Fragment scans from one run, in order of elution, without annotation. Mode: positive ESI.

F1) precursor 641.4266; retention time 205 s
strong (>30%): 219.172 641.429
medium (5-30%): 361.237 413.258 425.301
weak (<5%): 361.216

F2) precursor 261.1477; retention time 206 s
strong (>30%): 98.977 140.005 141.006 159.035 201.065
medium (5-30%): 54.990 82.999 99.975 139.999 143.058 160.032 178.058 200.055

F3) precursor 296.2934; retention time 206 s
strong (>30%): 149.024 296.294
medium (5-30%): 166.007 195.079 279.151 279.178
weak (<5%): 86.098 87.045 88.074 88.081 98.979 184.011 184.027 195.114 205.078 213.128 240.080 279.166

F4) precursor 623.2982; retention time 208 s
strong (>30%): 623.297
medium (5-30%): 59.065 563.184

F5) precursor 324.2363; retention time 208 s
strong (>30%): 112.077 324.234
medium (5-30%): 69.071 146.063
weak (<5%): 83.087 84.077 95.095 109.102 123.113 123.122 179.181 186.098 223.120 240.130 265.069 279.096

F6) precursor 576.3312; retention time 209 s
strong (>30%): 531.273 576.332
medium (5-30%): 119.084 133.065 263.124 307.119 397.199 411.181 559.300 559.468
weak (<5%): 243.100 517.325 558.456

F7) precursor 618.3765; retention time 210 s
strong (>30%): 618.376
medium (5-30%): 88.113
weak (<5%): 319.205 454.230 531.255 559.158 559.179 573.335

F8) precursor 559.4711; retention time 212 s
strong (>30%): 559.471
medium (5-30%): 497.258 541.469
weak (<5%): 81.075 141.066 169.147 361.092 457.367 458.253 468.362 485.364 499.339 515.328 523.459

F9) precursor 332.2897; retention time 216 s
strong (>30%): 332.292
medium (5-30%): 91.061 139.106 142.089 149.062 150.028 231.130 291.197 297.167 315.139
weak (<5%): 59.063 88.110 92.057 111.080 151.028 185.117 207.090 315.117

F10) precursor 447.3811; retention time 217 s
strong (>30%): 447.382
medium (5-30%): 429.362
weak (<5%): 89.111 95.086 149.030 165.088 366.350 384.350 387.022

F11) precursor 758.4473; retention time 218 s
strong (>30%): 758.451
medium (5-30%): 88.112 184.071
weak (<5%): 326.973 429.079 654.374 657.314 696.159

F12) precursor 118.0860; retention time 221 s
strong (>30%): 58.068 86.099 118.088
medium (5-30%): 59.072 59.079 72.084 74.062 100.112 101.118
weak (<5%): 59.050

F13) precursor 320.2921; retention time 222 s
strong (>30%): 320.293
medium (5-30%): 102.126 200.058 200.068 303.146
weak (<5%): 97.067 98.976 98.986 109.067 226.253

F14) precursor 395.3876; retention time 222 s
strong (>30%): 395.384
medium (5-30%): 59.064 83.088 95.087 123.117 151.151 152.031 363.318 377.350 377.362 378.231 378.335
weak (<5%): 109.100

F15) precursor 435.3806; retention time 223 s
strong (>30%): 418.253

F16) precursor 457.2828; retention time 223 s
strong (>30%): 289.104 323.226 345.159 397.286 401.224 457.281
medium (5-30%): 337.242 397.257 397.307
weak (<5%): 285.151 285.166

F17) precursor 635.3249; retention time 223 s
strong (>30%): 635.325
medium (5-30%): 219.173 241.200 271.204 361.098 467.132 523.202 579.261
weak (<5%): 57.078 147.087 163.111 223.047 279.124 335.179 573.184 579.224

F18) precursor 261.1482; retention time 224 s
strong (>30%): 98.976 159.034 160.036
medium (5-30%): 82.999 99.975 99.982 119.088 139.999 141.004 141.034 141.040 158.994 160.003 200.058 201.067 220.102 244.115
weak (<5%): 226.179

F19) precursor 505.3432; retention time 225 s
strong (>30%): 505.341
medium (5-30%): 59.063 133.066 187.152 373.306 487.406 488.289
weak (<5%): 115.089 133.085 134.062 155.029 385.200 469.355 488.331 496.881

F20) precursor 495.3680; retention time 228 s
strong (>30%): 413.264 495.364
medium (5-30%): 301.143 323.352 341.359 421.368 435.335 437.200 477.356
weak (<5%): 333.315 379.351 381.335 393.300 431.349 460.354 467.376 477.389

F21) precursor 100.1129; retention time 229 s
strong (>30%): 55.057 83.087 100.114
weak (<5%): 53.043

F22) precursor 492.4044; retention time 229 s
strong (>30%): 102.128 363.174 475.299 492.404
medium (5-30%): 101.105 101.117 163.008 307.106 397.091 419.233 433.287
weak (<5%): 60.086 125.003 419.255 457.170 475.180

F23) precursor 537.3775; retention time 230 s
strong (>30%): 403.314 537.383
medium (5-30%): 111.042 281.049 282.049 385.298 442.132

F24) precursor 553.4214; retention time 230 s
strong (>30%): 553.420
medium (5-30%): 59.063 517.455
weak (<5%): 184.076 263.242 493.343

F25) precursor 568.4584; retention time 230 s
strong (>30%): 279.225 568.465
medium (5-30%): 74.099 184.073 413.279 429.274 533.442 551.457
weak (<5%): 515.466

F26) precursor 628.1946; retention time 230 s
strong (>30%): 355.068 371.101 628.196
medium (5-30%): 207.030 223.063 241.075 266.998 281.051 297.081 341.016 429.089 445.120 593.157 611.170

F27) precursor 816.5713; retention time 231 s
strong (>30%): 816.563
medium (5-30%): 184.073 798.561
weak (<5%): 124.997 185.076 464.354 716.500 756.313 780.531 780.565

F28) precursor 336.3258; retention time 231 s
strong (>30%): 301.294 319.303
medium (5-30%): 55.059 69.072 83.088 88.117 89.068 111.120 114.095 123.120 133.097 139.113 177.160 301.178
weak (<5%): 133.107 151.101 191.173 301.265

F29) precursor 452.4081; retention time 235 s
strong (>30%): 417.373 435.380
medium (5-30%): 239.147 389.375 399.361
weak (<5%): 155.066 185.114 337.280

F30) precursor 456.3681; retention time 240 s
strong (>30%): 333.316 351.328 439.340 456.367
medium (5-30%): 95.088 97.101 127.077 315.303 317.322 361.306 377.341 379.313 395.354 396.291 415.264 421.327 421.362 439.368

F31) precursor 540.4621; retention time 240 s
strong (>30%): 102.130 372.972
medium (5-30%): 60.090 88.114 102.121

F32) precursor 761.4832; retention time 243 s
strong (>30%): 219.174 761.485
medium (5-30%): 744.454
weak (<5%): 179.106 688.393 743.547

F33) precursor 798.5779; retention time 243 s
strong (>30%): 391.285 780.551
medium (5-30%): 149.023 184.073 279.159
weak (<5%): 167.034

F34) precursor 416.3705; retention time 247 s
strong (>30%): 399.251 416.374
medium (5-30%): 88.115 299.161 371.326 381.331 399.214 399.338
weak (<5%): 74.096 119.087 120.089 129.054 199.072 339.324 363.184 367.327 380.370 399.311

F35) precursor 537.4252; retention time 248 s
strong (>30%): 537.425
medium (5-30%): 59.064
weak (<5%): 337.210 363.246 375.296 442.109 477.323 479.377

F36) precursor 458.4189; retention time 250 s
strong (>30%): 88.113 458.421
medium (5-30%): 132.137 398.297 441.284
weak (<5%): 167.137 173.042 263.249

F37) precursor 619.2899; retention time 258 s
strong (>30%): 619.295
medium (5-30%): 563.224 589.274
weak (<5%): 59.059 117.011 339.244 361.148 417.206 473.289 507.170 533.224 559.229

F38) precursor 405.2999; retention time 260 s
strong (>30%): 149.024
medium (5-30%): 71.087 85.108 241.021 261.148

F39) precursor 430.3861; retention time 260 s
strong (>30%): 430.387
medium (5-30%): 88.112 174.147 310.036
weak (<5%): 59.062 98.109 102.131 119.084 119.126 129.058 135.115 156.140 159.119 297.281 395.294 395.347

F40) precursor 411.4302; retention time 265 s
strong (>30%): 88.113 324.322 411.435
medium (5-30%): 59.064 150.024 151.026 245.222 293.281 353.313 375.358 394.300
weak (<5%): 97.106 149.022 184.066 207.175 253.210 393.274 393.372

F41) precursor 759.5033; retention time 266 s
strong (>30%): 184.073 219.173
medium (5-30%): 177.122 177.130 185.076 676.230 741.525 741.560 742.472
weak (<5%): 203.142 524.326 699.385 699.409

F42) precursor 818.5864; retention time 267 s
strong (>30%): 818.587
medium (5-30%): 184.072 759.453 800.576
weak (<5%): 635.461

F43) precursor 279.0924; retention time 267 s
strong (>30%): 98.976 158.996 159.032 201.046 279.091
medium (5-30%): 149.022 173.049 183.044 219.018 219.052 219.094
weak (<5%): 77.040 99.002 174.980 205.082 219.084

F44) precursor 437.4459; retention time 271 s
strong (>30%): 100.113 149.025 377.290 392.286 437.450
medium (5-30%): 83.088 88.112 150.027 167.031 168.039 256.973 279.159 317.172 318.181 420.150 420.176 420.246 420.325

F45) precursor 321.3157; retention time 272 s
strong (>30%): 321.318
medium (5-30%): 57.075 69.075 97.097 123.116 261.066 279.211 303.308
weak (<5%): 69.067

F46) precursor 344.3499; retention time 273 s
strong (>30%): 327.076 344.349
medium (5-30%): 174.990 215.029 251.001 327.011 327.194
weak (<5%): 98.984 152.059 153.070 251.047

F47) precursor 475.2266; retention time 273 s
strong (>30%): 419.162 475.223
medium (5-30%): 147.020 271.201 279.110 335.174 361.094 363.107 417.156 418.162
weak (<5%): 148.024 210.993 230.002 305.033 307.038 362.101

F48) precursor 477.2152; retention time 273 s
strong (>30%): 279.114 335.177 361.095 417.157
medium (5-30%): 215.142 223.051 271.204 305.031 477.219
weak (<5%): 159.080 213.164 243.175

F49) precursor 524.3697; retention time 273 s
strong (>30%): 184.073 524.374
medium (5-30%): 506.355
weak (<5%): 104.105 104.130 166.063 186.999 341.312 419.345 447.267 447.289 507.292 507.308

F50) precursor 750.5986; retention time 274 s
strong (>30%): 413.265
medium (5-30%): 750.596

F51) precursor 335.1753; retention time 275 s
strong (>30%): 271.203 335.179
medium (5-30%): 149.019 187.148 205.040 215.145 243.173 279.117 281.127 283.149
weak (<5%): 158.072 175.031 187.033 193.042 215.027 223.058 261.135 265.134

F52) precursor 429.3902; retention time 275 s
strong (>30%): 109.101 393.375 411.383
medium (5-30%): 67.057 127.111 165.089 267.266
weak (<5%): 180.004 285.283 342.194 393.401

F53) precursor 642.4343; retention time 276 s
strong (>30%): 505.352 625.408 642.436
medium (5-30%): 119.087 239.238 385.294 487.343 625.327
weak (<5%): 105.069 367.281 491.343 512.200 569.246

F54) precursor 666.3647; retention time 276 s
strong (>30%): 621.309 666.368
medium (5-30%): 509.185 565.247
weak (<5%): 453.123

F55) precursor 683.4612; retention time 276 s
strong (>30%): 623.314 683.459
medium (5-30%): 509.185 510.189 511.189 566.254 567.248 621.318 622.312

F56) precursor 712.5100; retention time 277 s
strong (>30%): 621.305 694.369 712.519
medium (5-30%): 88.113 624.324 643.302
weak (<5%): 89.118 90.119 184.072 509.175 565.252

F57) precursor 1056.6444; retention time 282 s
strong (>30%): 621.307 638.336
medium (5-30%): 565.248 1056.648
weak (<5%): 419.314 509.183

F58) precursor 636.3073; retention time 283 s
strong (>30%): 619.303 621.307
medium (5-30%): 335.172 337.160 509.180 621.332 636.301
weak (<5%): 522.943 552.999 565.248 583.057 619.319

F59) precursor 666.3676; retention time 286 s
strong (>30%): 621.310 666.368
medium (5-30%): 509.185 565.248

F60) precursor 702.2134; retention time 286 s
strong (>30%): 355.070 371.101 445.120 643.291 644.296 702.211
medium (5-30%): 223.064 267.000 281.052 297.082 341.018 429.087 667.171
weak (<5%): 147.065 207.031 651.124

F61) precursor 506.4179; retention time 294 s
strong (>30%): 88.113 506.417
medium (5-30%): 418.368 471.227
weak (<5%): 88.076 177.090 404.361 433.159 446.360 446.383 453.210

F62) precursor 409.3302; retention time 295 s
strong (>30%): 149.023 150.026 392.288 409.331
medium (5-30%): 57.072 71.087 151.076 163.074 165.091 167.033 168.036 177.093 219.137 237.150 251.164 265.182 289.214 321.252

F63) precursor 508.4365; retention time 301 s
strong (>30%): 508.435
medium (5-30%): 445.370 463.388
weak (<5%): 88.110 118.088 118.126 341.277 445.348

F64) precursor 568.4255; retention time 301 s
strong (>30%): 568.426
medium (5-30%): 476.363 551.323
weak (<5%): 74.098 74.108 184.075 209.131 211.154 240.139 246.150 275.175 354.252 401.293 428.307 439.191 533.478 550.478 551.306

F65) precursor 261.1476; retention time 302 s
strong (>30%): 98.976 141.009 141.043 159.031 160.001
medium (5-30%): 54.990 82.997 140.006 160.033 201.051 201.096

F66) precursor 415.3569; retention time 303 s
strong (>30%): 151.074 415.354
medium (5-30%): 85.064 88.112 102.130 119.077 119.092 135.076 177.091 191.105 205.122 239.242 341.305 366.359 397.364
weak (<5%): 85.104 257.244 341.323

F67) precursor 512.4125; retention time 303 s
strong (>30%): 327.203 512.410
medium (5-30%): 89.059 133.085 177.110 379.348 381.332 389.342 391.363 407.354 417.337 417.349 435.345 449.363 495.385
weak (<5%): 375.322 456.280 477.342

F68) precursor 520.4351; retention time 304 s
strong (>30%): 88.113 520.433
medium (5-30%): 102.128 502.318 503.302 503.323
weak (<5%): 177.103

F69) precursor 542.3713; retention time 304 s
strong (>30%): 225.003 477.290 495.302 501.379 507.340 542.371
medium (5-30%): 168.945 196.979 206.998 235.027 441.283 501.398 507.360 524.373 525.343
weak (<5%): 88.118

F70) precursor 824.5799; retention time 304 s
strong (>30%): 806.568 824.576
medium (5-30%): 184.073

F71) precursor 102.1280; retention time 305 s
strong (>30%): 60.048 102.129
medium (5-30%): 58.069 60.085 74.099

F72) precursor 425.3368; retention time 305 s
strong (>30%): 425.340
medium (5-30%): 59.064 88.112 133.083 408.334
weak (<5%): 89.058 239.133 239.145 240.157

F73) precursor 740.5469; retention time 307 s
strong (>30%): 722.511 740.541
medium (5-30%): 359.256 364.260 557.470 681.462
weak (<5%): 88.113 581.485 599.508

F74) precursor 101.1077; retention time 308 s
strong (>30%): 59.063 101.111
weak (<5%): 54.044 56.061 60.048 83.089 84.095

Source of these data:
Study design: Mice fed a 5% ethanol diet for 10 days were injected with adenovirus expressing shRNA against Bmal1 or a control shRNA (Lacz) to test how Bmal1 knockdown affects liver metabolism. Liver tissue from each group was pooled. Pooled plasma, lipid standards and pooled experiment samples served as QC and standards.
Method: positive mode
Run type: pooled QC
Study: Metabolomics Workbench ST000674 - GNPS - Bmal1-ethanol based diet and liver injury
Accession: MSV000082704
